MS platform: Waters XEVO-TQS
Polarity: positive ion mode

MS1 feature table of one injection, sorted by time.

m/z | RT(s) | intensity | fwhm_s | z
199.087 | 244 | 2.7e6 | 28 | -
200.036 | 245 | 2.9e6 | 44 | -
198.960 | 245 | 2.9e6 | 10 | -
200.985 | 245 | 2.3e6 | 11 | -
130.837 | 246 | 1.1e7 | 8 | -
130.774 | 246 | 1.0e7 | 8 | -
130.900 | 246 | 9.3e6 | 9 | -
200.099 | 246 | 3.8e6 | 39 | -
60.563 | 246 | 3.0e6 | 28 | -
200.162 | 246 | 2.7e6 | 14 | -
217.114 | 246 | 2.6e6 | 9 | -
115.909 | 246 | 2.5e6 | 10 | -
143.677 | 246 | 2.5e6 | 5 | -
143.488 | 246 | 2.4e6 | 8 | -
180.933 | 246 | 2.4e6 | 5 | -
69.798 | 246 | 2.4e6 | 9 | -
97.693 | 247 | 5.8e6 | 20 | -
142.855 | 247 | 4.2e6 | 45 | -
110.596 | 247 | 3.8e6 | 39 | -
101.804 | 247 | 3.7e6 | 22 | -
142.539 | 247 | 3.6e6 | 69 | -
111.292 | 247 | 2.7e6 | 14 | -
111.735 | 247 | 2.5e6 | 26 | -
115.087 | 247 | 2.3e6 | 7 | -
198.897 | 247 | 2.3e6 | 16 | -
61.132 | 248 | 3.9e6 | 27 | -
200.668 | 248 | 3.3e6 | 14 | -
278.912 | 248 | 3.2e6 | 39 | -
278.596 | 248 | 3.1e6 | 29 | -
199.466 | 248 | 2.6e6 | 14 | -
81.057 | 249 | 9.9e6 | 24 | -
91.051 | 249 | 5.0e6 | 26 | -
88.900 | 249 | 4.3e6 | 40 | -
209.271 | 249 | 4.0e6 | 17 | -
91.241 | 249 | 4.0e6 | 25 | -
199.973 | 249 | 3.7e6 | 71 | -
157.846 | 249 | 3.2e6 | 23 | -
139.187 | 249 | 2.9e6 | 19 | -
167.208 | 249 | 2.9e6 | 5 | -
279.165 | 249 | 2.9e6 | 48 | -
278.786 | 249 | 2.8e6 | 15 | -
251.966 | 249 | 2.4e6 | 8 | -
110.786 | 250 | 4.0e6 | 33 | -
139.123 | 250 | 3.8e6 | 82 | -
109.900 | 250 | 3.1e6 | 4 | -
250.638 | 250 | 2.8e6 | 11 | -
286.755 | 250 | 2.8e6 | 9 | -
152.786 | 250 | 2.3e6 | 9 | -
91.178 | 251 | 4.8e6 | 15 | -
61.006 | 251 | 3.8e6 | 45 | -
111.988 | 251 | 2.5e6 | 19 | -
110.090 | 251 | 2.3e6 | 19 | -
208.575 | 252 | 6.9e6 | 59 | -
101.741 | 252 | 3.6e6 | 56 | -
186.436 | 252 | 3.3e6 | 83 | -
69.735 | 252 | 3.1e6 | 13 | -
114.897 | 252 | 2.7e6 | 14 | -
102.247 | 253 | 5.0e6 | 39 | -
110.659 | 253 | 4.4e6 | 49 | -
157.973 | 253 | 3.8e6 | 17 | -
184.602 | 253 | 3.5e6 | 16 | -
208.322 | 253 | 3.0e6 | 33 | -
69.861 | 253 | 2.7e6 | 10 | -
157.656 | 253 | 2.5e6 | 7 | -
250.891 | 253 | 2.4e6 | 13 | -
200.479 | 254 | 2.4e6 | 11 | -
143.677 | 254 | 2.4e6 | 4 | -
90.988 | 254 | 2.3e6 | 7 | -
98.262 | 256 | 3.6e6 | 88 | -
279.039 | 256 | 2.9e6 | 7 | -
157.720 | 256 | 2.8e6 | 5 | -
278.849 | 256 | 2.7e6 | 28 | -
102.184 | 257 | 6.0e6 | 58 | -
61.196 | 257 | 3.4e6 | 12 | -
186.373 | 257 | 2.5e6 | 8 | -
158.036 | 257 | 2.5e6 | 8 | -
157.277 | 257 | 2.3e6 | 11 | -
112.051 | 258 | 3.8e6 | 37 | -
60.879 | 259 | 4.2e6 | 5 | -
126.283 | 259 | 3.8e6 | 52 | -
286.945 | 259 | 3.8e6 | 14 | -
167.271 | 259 | 2.9e6 | 17 | -
114.961 | 259 | 2.7e6 | 36 | -
180.933 | 259 | 2.5e6 | 4 | -
171.066 | 259 | 2.4e6 | 21 | -
90.798 | 260 | 5.5e6 | 7 | -
287.008 | 260 | 2.6e6 | 12 | -
145.259 | 260 | 2.3e6 | 12 | -
184.982 | 260 | 2.3e6 | 9 | -
115.973 | 261 | 3.0e6 | 5 | -
159.491 | 261 | 2.6e6 | 8 | -
111.229 | 262 | 4.1e6 | 22 | -
110.217 | 262 | 3.8e6 | 7 | -
138.554 | 262 | 3.5e6 | 32 | -
91.494 | 262 | 2.7e6 | 10 | -
216.734 | 263 | 5.4e6 | 13 | -
270.879 | 263 | 5.4e6 | 10 | -
216.608 | 263 | 5.3e6 | 10 | -
271.005 | 263 | 5.3e6 | 10 | -
270.752 | 263 | 5.2e6 | 11 | -
